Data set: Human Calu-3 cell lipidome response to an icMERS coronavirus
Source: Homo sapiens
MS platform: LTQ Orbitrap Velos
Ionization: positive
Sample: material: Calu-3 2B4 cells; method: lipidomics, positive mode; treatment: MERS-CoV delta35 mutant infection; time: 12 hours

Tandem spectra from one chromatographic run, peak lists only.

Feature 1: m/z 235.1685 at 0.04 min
232.872[156] 231.794[180] 220.824[139] 218.118[140] 217.128[999]
212.041[174] 210.820[147] 204.983[153] 196.105[159] 191.224[196]
190.230[270] 186.933[255] 183.848[141] 179.022[479] 175.977[223]
174.974[153] 119.040[171] 68.957[293]

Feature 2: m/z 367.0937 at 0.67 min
350.373[42] 349.108[476] 340.991[51] 340.142[237] 331.326[86]
324.094[68] 313.273[49] 309.107[999] 307.011[66] 295.258[58]
284.881[100] 279.125[55] 269.954[127] 269.043[51] 265.135[280]
185.171[58] 157.075[48] 134.998[125]

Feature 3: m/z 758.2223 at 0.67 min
726.394[62] 723.496[59] 721.929[59] 698.633[84] 695.886[117]
659.390[108] 503.190[999] 501.777[145] 429.223[762] 415.140[56]
358.959[56] 355.039[213] 341.023[205] 298.876[300] 285.210[159]
281.759[41] 280.992[569] 221.067[182]

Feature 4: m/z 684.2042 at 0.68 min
667.336[73] 666.237[54] 653.795[99] 597.565[32] 445.197[130]
430.296[32] 429.170[999] 428.495[70] 355.208[228] 341.077[177]
281.160[39] 266.982[48] 221.084[85]

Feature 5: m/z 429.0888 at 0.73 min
412.427[48] 384.926[49] 371.178[78] 369.344[37] 367.977[46]
359.185[104] 358.237[60] 346.938[45] 343.993[37] 342.081[46]
341.043[999] 340.228[71] 319.048[723] 301.229[34] 289.338[41]
209.022[59] 128.834[38] 98.891[77]

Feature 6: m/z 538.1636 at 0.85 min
521.169[999] 519.823[69] 505.209[263] 495.875[49] 494.093[110]
441.148[57] 437.903[32] 299.011[39] 283.091[80] 282.140[95]
281.026[109]

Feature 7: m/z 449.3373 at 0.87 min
433.213[991] 432.092[491] 430.957[999] 408.858[232] 391.277[232]
389.124[151] 386.346[242] 363.973[226] 363.224[139] 351.261[258]
339.210[165] 331.050[279] 329.670[195] 291.187[135] 288.021[212]
181.101[158] 156.972[135] 141.082[136]

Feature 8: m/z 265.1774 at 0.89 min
247.226[999] 237.302[72] 229.161[42] 221.966[40] 219.143[60]
207.110[150] 206.085[634] 205.106[40] 201.171[47] 195.091[50]
177.183[54] 167.219[50] 159.099[72] 152.036[41] 151.010[46]
140.965[44] 134.890[63] 101.073[47]

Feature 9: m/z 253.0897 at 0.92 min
235.272[999] 211.050[90] 206.023[56] 196.946[78] 195.007[60]
193.109[338] 183.134[96] 179.193[171] 177.001[57] 175.058[200]
163.166[68] 157.059[53] 152.977[42] 151.085[99] 137.020[82]
129.161[76] 97.126[133] 95.119[96]

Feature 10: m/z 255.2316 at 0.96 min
238.198[234] 237.198[999] 227.211[31] 214.017[32] 213.053[31]
209.186[155] 195.127[142] 183.045[53] 177.118[33] 173.090[73]
169.088[36] 157.044[77] 149.155[84] 143.107[50] 127.006[42]
121.009[67] 102.097[65]

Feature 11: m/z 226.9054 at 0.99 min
210.231[421] 209.211[999] 192.130[105] 185.876[100] 185.042[280]
183.020[64] 171.085[38] 169.047[180] 167.138[62] 156.802[70]
153.201[184] 143.048[108] 140.884[69] 123.105[115] 114.105[159]
95.059[150] 82.041[90] 81.081[156]

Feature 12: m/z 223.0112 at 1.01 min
208.854[53] 205.136[999] 191.056[142] 187.184[81] 181.198[64]
177.033[127] 167.167[164] 165.078[219] 162.957[169] 149.043[97]
143.022[70] 139.106[41] 135.115[66] 132.972[52] 127.155[64]
125.036[55] 109.082[58] 103.053[90]

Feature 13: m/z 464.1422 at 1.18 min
456.080[126] 447.936[147] 447.090[999] 446.074[270] 423.137[92]
405.936[148] 404.382[131] 378.705[101] 377.889[50] 367.151[63]
365.252[270] 349.927[84] 334.213[243] 318.774[71] 296.109[52]
277.152[61] 176.053[55] 139.061[43]

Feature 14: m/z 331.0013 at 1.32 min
322.911[182] 314.346[120] 273.175[64] 268.205[33] 255.091[351]
252.892[999] 250.148[63] 241.041[61] 233.021[50] 214.137[61]
211.113[53] 207.136[38] 202.953[65] 174.976[55] 171.164[63]
167.099[88] 163.087[94] 119.076[73]

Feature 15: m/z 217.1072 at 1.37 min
200.072[69] 199.085[999] 173.028[614] 154.950[431] 129.062[179]
111.027[108] 99.130[37] 89.050[71] 85.072[41] 83.119[46]

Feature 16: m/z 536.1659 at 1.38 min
534.158[55] 503.115[86] 415.037[570] 405.495[57] 359.031[85]
357.934[57] 344.976[91] 341.786[61] 341.020[81] 340.718[55]
326.966[93] 299.062[632] 281.051[999] 277.748[56] 223.063[85]
221.084[118] 149.045[366] 147.066[134]

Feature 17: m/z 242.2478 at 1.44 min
242.248[999] 224.897[106] 140.959[13]

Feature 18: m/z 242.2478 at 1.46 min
225.984[229] 225.158[999] 224.128[181] 215.247[56] 198.177[79]
196.215[91] 183.193[100] 181.956[132] 168.059[69] 166.084[325]
156.107[70] 153.168[91] 140.955[66] 82.014[61] 81.006[141]

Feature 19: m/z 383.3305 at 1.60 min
374.665[241] 365.004[999] 356.922[103] 343.089[114] 327.242[146]
325.310[125] 323.037[530] 309.190[122] 301.254[184] 295.221[231]
285.879[255] 284.688[333] 257.288[113] 253.144[169] 248.121[105]
217.072[450] 193.105[108] 163.129[141]

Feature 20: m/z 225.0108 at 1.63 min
207.992[97] 207.166[999] 198.137[52] 188.776[249] 183.122[90]
179.201[297] 169.124[233] 165.179[44] 161.058[195] 155.057[189]
150.901[44] 140.945[98] 123.028[90] 110.940[58] 108.930[154]
99.008[133] 83.117[138] 81.002[58]

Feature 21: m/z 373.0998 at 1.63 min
357.210[999] 356.203[115] 355.118[206] 347.080[42] 345.982[85]
338.121[37] 337.295[60] 329.144[103] 313.349[78] 290.941[37]
289.344[80] 260.203[71] 241.296[49] 130.081[87] 86.971[37]

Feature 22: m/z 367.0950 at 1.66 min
349.255[260] 340.767[44] 340.076[295] 332.014[91] 331.371[54]
325.241[44] 322.962[48] 311.201[63] 309.010[999] 304.073[46]
294.211[81] 293.103[44] 281.151[106] 280.135[53] 213.119[106]
158.938[78] 142.899[84] 117.082[96]

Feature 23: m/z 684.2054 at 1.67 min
666.186[45] 662.935[130] 626.436[60] 590.436[58] 589.386[49]
489.137[72] 466.385[40] 445.070[45] 429.182[999] 359.063[129]
355.056[165] 341.020[115] 311.157[34] 267.132[30] 208.947[70]

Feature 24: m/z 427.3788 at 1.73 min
409.484[34] 408.746[59] 383.028[35] 342.942[50] 328.819[74]
315.274[247] 313.708[32] 297.317[54] 287.225[280] 269.160[999]
267.953[61] 185.181[61] 141.168[33] 129.014[176]

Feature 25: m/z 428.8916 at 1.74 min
412.205[93] 411.054[117] 402.090[115] 397.176[70] 384.363[116]
372.706[47] 371.184[151] 359.052[277] 341.082[999] 318.926[919]
317.338[142] 289.152[93] 288.175[107] 270.236[325] 269.184[129]
208.988[88] 185.083[74] 146.981[69]

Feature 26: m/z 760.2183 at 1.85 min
736.088[205] 723.971[197] 679.031[186] 674.819[183] 520.015[350]
505.215[999] 503.320[433] 430.204[244] 429.241[248] 362.957[245]
361.194[175] 357.212[404] 343.121[316] 341.103[129] 301.052[219]
281.981[366] 281.087[400] 223.223[178]

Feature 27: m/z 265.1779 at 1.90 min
248.282[40] 247.249[604] 229.143[88] 223.189[69] 221.018[47]
209.072[40] 206.872[157] 206.147[999] 201.244[60] 189.207[56]
179.078[74] 149.038[55] 135.117[43] 121.100[61] 95.094[48]

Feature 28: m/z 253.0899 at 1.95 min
235.130[999] 225.135[318] 217.192[245] 211.140[303] 197.131[113]
195.167[215] 193.000[34] 177.075[220] 175.042[94] 161.128[61]
145.003[49] 137.114[209] 128.897[54] 109.068[45] 80.919[44]
69.083[40]

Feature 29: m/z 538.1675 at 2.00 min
524.252[50] 521.209[999] 520.162[177] 505.228[351] 504.146[33]
494.156[46] 461.338[35] 439.868[30] 398.300[49] 373.171[33]
299.119[73] 283.811[41] 283.074[118]

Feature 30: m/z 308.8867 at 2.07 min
292.121[100] 291.103[999] 280.348[51] 273.195[220] 266.165[102]
253.188[436] 250.262[82] 249.291[69] 231.131[41] 207.139[115]
203.131[246] 193.093[73] 179.148[98] 169.004[117] 162.971[53]
149.102[179] 125.084[152] 117.046[103]

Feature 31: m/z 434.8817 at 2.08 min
417.698[142] 416.766[439] 408.704[174] 390.863[620] 377.168[201]
352.907[180] 350.850[123] 347.013[175] 342.186[125] 337.224[188]
336.352[110] 325.027[169] 322.953[999] 321.027[299] 255.275[162]
216.988[127] 210.936[203] 137.094[127]

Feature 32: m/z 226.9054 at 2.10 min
209.214[999] 199.168[38] 191.188[95] 169.200[146] 157.103[84]
147.146[48] 141.182[103] 125.080[52] 121.026[80] 108.979[75]
95.124[170]

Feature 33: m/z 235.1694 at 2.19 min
217.186[999] 193.023[147] 189.113[38] 180.123[102] 179.120[385]
176.086[103] 175.114[90] 157.089[68] 153.177[46] 147.172[105]
139.105[140] 135.090[73] 133.081[31] 128.910[35]

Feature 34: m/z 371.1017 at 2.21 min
355.051[999] 353.126[84] 268.221[38] 260.035[33] 259.206[298]
240.882[62] 237.224[43] 146.976[46] 132.945[31] 128.988[115]
111.097[31]

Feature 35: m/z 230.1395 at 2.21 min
214.099[197] 213.132[999] 198.195[207] 188.099[182] 186.990[191]
170.166[422] 158.888[149] 151.011[193] 124.128[37] 119.114[106]
103.023[116]

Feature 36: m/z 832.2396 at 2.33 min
815.182[51] 745.642[60] 730.187[96] 724.910[81] 672.557[69]
577.167[117] 503.003[37] 369.352[124] 355.115[999] 340.991[37]
284.952[69] 281.159[129]

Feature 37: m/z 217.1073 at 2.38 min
199.150[999] 175.945[54] 173.822[71] 173.048[754] 157.084[155]
156.149[111] 155.105[175] 143.094[36] 130.044[44] 101.066[48]

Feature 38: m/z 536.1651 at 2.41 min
429.275[67] 415.037[529] 359.033[99] 341.019[155] 336.725[67]
326.964[157] 299.062[959] 281.051[999] 223.063[150] 221.085[115]
173.925[61] 167.190[67] 149.045[609] 147.065[151] 128.955[100]
113.894[57]

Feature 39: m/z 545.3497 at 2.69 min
536.956[654] 536.328[305] 528.124[836] 527.309[999] 518.818[291]
513.373[151] 510.330[106] 509.485[251] 502.938[159] 497.294[118]
487.410[240] 481.261[130] 446.964[228] 427.296[105] 406.964[129]
377.259[103] 373.282[125] 297.276[114]

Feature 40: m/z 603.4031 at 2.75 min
586.557[53] 559.831[52] 375.161[103] 280.248[46] 269.240[46]
236.172[45] 215.128[89] 183.920[54] 164.900[47] 133.085[52]
117.074[127] 116.071[999]

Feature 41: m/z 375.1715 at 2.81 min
375.172[578] 319.109[999] 263.047[446]

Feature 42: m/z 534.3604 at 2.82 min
534.360[97] 489.304[515] 488.300[55] 433.241[999] 432.237[474]
431.235[46] 377.178[980] 376.175[804] 375.176[144]

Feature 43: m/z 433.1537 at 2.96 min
416.354[163] 415.305[111] 378.126[32] 377.144[999] 376.198[156]
335.266[53] 321.054[245] 279.081[172] 244.938[69] 223.070[59]
215.142[63]

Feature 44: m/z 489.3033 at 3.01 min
489.304[32] 433.241[322] 432.237[96] 377.178[999] 376.175[582]
375.174[85] 321.116[84] 320.112[65]

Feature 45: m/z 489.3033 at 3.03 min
433.259[999] 432.306[300] 431.392[34] 377.178[108] 376.190[74]

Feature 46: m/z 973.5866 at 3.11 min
487.281[999] 431.205[467] 375.168[533] 319.068[115] 262.962[73]

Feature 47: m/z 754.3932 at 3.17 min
737.586[201] 736.551[34] 719.560[43] 709.606[173] 655.392[30]
268.037[999]

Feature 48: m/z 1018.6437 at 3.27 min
1000.710[200] 965.660[305] 951.741[107] 847.881[99] 836.704[193]
786.541[105] 750.604[131] 689.538[137] 684.634[341] 683.646[220]
663.623[115] 594.258[136] 532.392[815] 531.415[929] 526.402[102]
525.522[230] 510.360[283] 509.467[999]

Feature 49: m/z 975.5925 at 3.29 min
957.636[132] 929.626[146] 893.479[497] 827.043[129] 695.153[145]
585.400[133] 489.385[938] 488.357[999] 487.307[700] 467.316[409]
433.297[145] 432.436[492] 431.351[591] 376.120[748] 375.217[523]
319.144[247] 264.024[145] 263.034[253]

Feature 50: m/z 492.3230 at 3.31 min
475.326[999] 474.378[261] 437.349[828] 436.353[190] 435.287[33]
434.160[31] 432.400[47] 419.346[42] 411.155[81] 410.199[81]
409.072[36] 345.055[47] 329.107[47] 265.159[37]

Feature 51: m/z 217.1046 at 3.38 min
200.122[634] 199.103[999] 189.023[113] 173.042[859] 172.116[184]
170.023[60] 161.112[119] 158.998[215] 154.992[921] 141.006[115]
128.921[159] 113.957[223] 113.120[162] 111.088[105] 103.125[106]

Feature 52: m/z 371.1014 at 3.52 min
355.069[753] 347.849[322] 330.372[46] 329.838[423] 288.173[47]
285.010[999] 281.051[104] 266.999[467] 136.062[111] 129.053[47]
128.954[128]

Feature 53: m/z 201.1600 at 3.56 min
198.111[45] 184.069[104] 183.127[230] 173.143[74] 168.106[455]
162.985[55] 160.008[55] 156.055[517] 145.139[91] 138.151[999]
128.063[92] 114.129[236] 102.069[250]

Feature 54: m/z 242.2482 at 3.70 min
225.280[999] 224.182[968] 214.259[254] 211.132[67] 206.194[101]
200.957[334] 198.192[201] 197.227[446] 192.963[301] 185.157[138]
183.178[87] 179.179[180] 169.127[82] 167.947[141] 166.147[42]
165.188[96] 158.156[184] 113.111[127]

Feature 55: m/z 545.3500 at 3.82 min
536.805[470] 528.384[138] 527.656[999] 526.788[186] 523.357[252]
519.451[105] 501.821[88] 487.466[349] 461.916[144] 447.444[125]
415.454[152] 414.214[218] 383.102[151] 371.344[102] 353.054[102]
351.296[130] 341.240[252] 122.993[97]

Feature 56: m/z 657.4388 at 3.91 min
648.577[119] 645.467[179] 639.672[173] 613.512[243] 602.267[89]
601.385[997] 600.584[348] 598.329[107] 573.341[183] 525.400[101]
437.208[102] 428.360[149] 427.182[127] 409.089[132] 371.136[100]
351.946[130] 343.339[87] 171.085[999]

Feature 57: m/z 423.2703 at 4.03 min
415.033[426] 407.047[168] 405.347[765] 391.676[136] 387.383[197]
381.140[203] 365.245[999] 360.243[147] 347.200[716] 338.341[151]
333.020[254] 329.260[363] 293.159[137] 271.147[214] 235.197[125]
213.074[108] 210.043[163] 193.021[109]

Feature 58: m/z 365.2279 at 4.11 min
349.269[92] 348.122[393] 347.280[999] 339.085[142] 320.226[528]
309.083[119] 307.103[460] 302.106[470] 292.344[127] 291.195[110]
278.102[104] 268.047[113] 255.314[141] 244.096[162] 232.264[116]
174.146[848] 171.024[136] 157.083[96]

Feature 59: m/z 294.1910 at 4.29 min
277.176[999] 276.140[923] 259.204[226] 241.136[67] 236.081[161]
231.134[148] 222.078[42] 210.167[59] 196.120[39] 184.168[60]
181.146[56] 170.090[124] 156.122[49] 131.034[36] 122.991[95]
115.022[43] 101.062[89] 98.969[55]

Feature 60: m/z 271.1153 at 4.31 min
256.173[85] 254.303[156] 253.132[557] 239.210[67] 225.183[235]
211.212[78] 197.047[999] 183.185[64] 181.114[81] 171.134[434]
140.952[521] 139.025[373] 138.112[158] 137.060[315] 125.037[98]
123.133[151] 113.003[812] 97.063[86]

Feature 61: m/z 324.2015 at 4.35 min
308.221[135] 307.245[497] 306.255[999] 290.361[124] 288.224[240]
267.235[82] 265.222[83] 250.885[316] 248.190[104] 240.238[98]
237.240[65] 236.239[70] 226.260[58] 208.206[106] 193.107[167]
164.095[108] 153.044[75] 152.059[69]

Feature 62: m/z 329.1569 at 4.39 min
311.293[100] 269.231[141] 255.116[999] 252.974[143] 251.085[66]
239.119[43] 211.096[52] 197.089[413] 195.082[249] 183.026[234]
181.030[177] 139.042[46] 136.974[258] 123.049[122]

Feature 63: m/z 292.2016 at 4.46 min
275.167[999] 274.166[399] 257.262[514] 239.209[67] 234.842[35]
209.109[205] 180.188[121] 169.988[209] 159.143[44] 152.069[39]
145.139[63] 143.020[206]

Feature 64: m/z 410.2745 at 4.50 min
401.863[160] 401.250[127] 392.362[999] 375.437[154] 365.287[227]
353.289[130] 352.158[176] 347.196[617] 329.181[767] 295.271[249]
293.223[189] 279.174[211] 171.059[130] 165.121[158] 141.071[222]
123.019[446] 99.062[125] 97.051[191]

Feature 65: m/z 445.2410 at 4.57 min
429.037[631] 387.262[87] 385.262[440] 371.199[999] 327.318[78]
325.158[53] 313.148[486] 311.205[302] 255.135[129] 253.096[574]
239.077[103] 237.072[105] 197.116[56] 195.029[577] 181.092[254]
138.984[59] 137.012[97] 123.012[80]

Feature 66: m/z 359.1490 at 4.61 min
341.108[551] 294.210[34] 267.086[412] 251.059[999] 248.999[373]
231.016[89] 219.054[75] 201.051[31] 189.122[32] 145.027[144]
129.005[45] 126.924[282] 105.070[53] 96.909[144] 90.970[315]

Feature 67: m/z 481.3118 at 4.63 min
472.667[122] 464.283[77] 463.264[259] 449.504[102] 437.187[66]
435.131[106] 423.352[766] 421.374[151] 405.320[999] 404.483[107]
387.321[286] 386.305[80] 369.228[422] 353.266[138] 215.170[174]
181.170[93] 157.071[383] 123.017[99]

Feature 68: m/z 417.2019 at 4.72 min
399.225[999] 389.350[223] 388.234[410] 382.077[443] 381.212[221]
372.300[490] 357.248[298] 354.253[262] 343.350[194] 341.406[186]
329.218[270] 308.244[281] 297.226[402] 277.229[233] 255.217[284]
211.073[207] 200.194[177] 195.045[226]

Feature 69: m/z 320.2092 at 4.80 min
303.196[999] 302.335[327] 285.182[503] 275.331[72] 267.209[93]
264.051[223] 263.071[68] 245.149[134] 237.159[80] 227.111[123]
207.190[53] 195.153[88] 185.137[186] 157.038[73] 139.070[83]
126.951[52] 124.954[46] 113.020[102]

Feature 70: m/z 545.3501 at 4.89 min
536.639[428] 528.404[628] 527.494[999] 510.446[315] 509.201[323]
500.466[287] 485.497[559] 443.432[281] 429.355[410] 428.349[283]
425.373[913] 353.278[585] 341.388[339] 329.900[538] 312.870[427]
311.182[342] 295.234[438] 237.124[337]

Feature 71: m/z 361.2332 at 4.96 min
353.835[186] 344.214[183] 343.338[999] 317.372[121] 289.099[100]
275.267[146] 269.150[142] 259.302[125] 253.171[163] 252.194[158]
251.263[95] 249.211[131] 233.173[97] 207.019[87] 197.111[76]
173.178[77] 148.993[84] 108.978[83]

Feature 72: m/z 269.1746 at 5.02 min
269.171[999] 251.164[183] 233.154[145] 223.170[68] 209.154[546]
205.159[120] 191.143[65] 181.159[95] 167.070[100] 165.164[326]
163.148[211] 139.076[92] 128.954[175] 123.117[225] 121.101[81]
109.101[208] 105.033[100] 95.085[95]

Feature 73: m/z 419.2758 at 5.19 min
402.303[139] 401.461[364] 391.332[85] 384.358[104] 374.271[999]
363.198[557] 361.296[100] 359.236[62] 357.185[49] 350.364[47]
347.209[58] 334.318[164] 320.171[102] 317.154[148] 292.714[48]
290.204[65] 275.176[283] 127.157[72]

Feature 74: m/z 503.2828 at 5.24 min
485.483[260] 445.188[213] 443.387[654] 429.305[963] 383.350[160]
371.261[655] 369.332[503] 365.308[106] 313.244[115] 311.187[999]
297.230[102] 255.152[124] 253.097[983] 239.074[184] 235.151[123]
197.012[132] 195.097[512] 181.053[214]
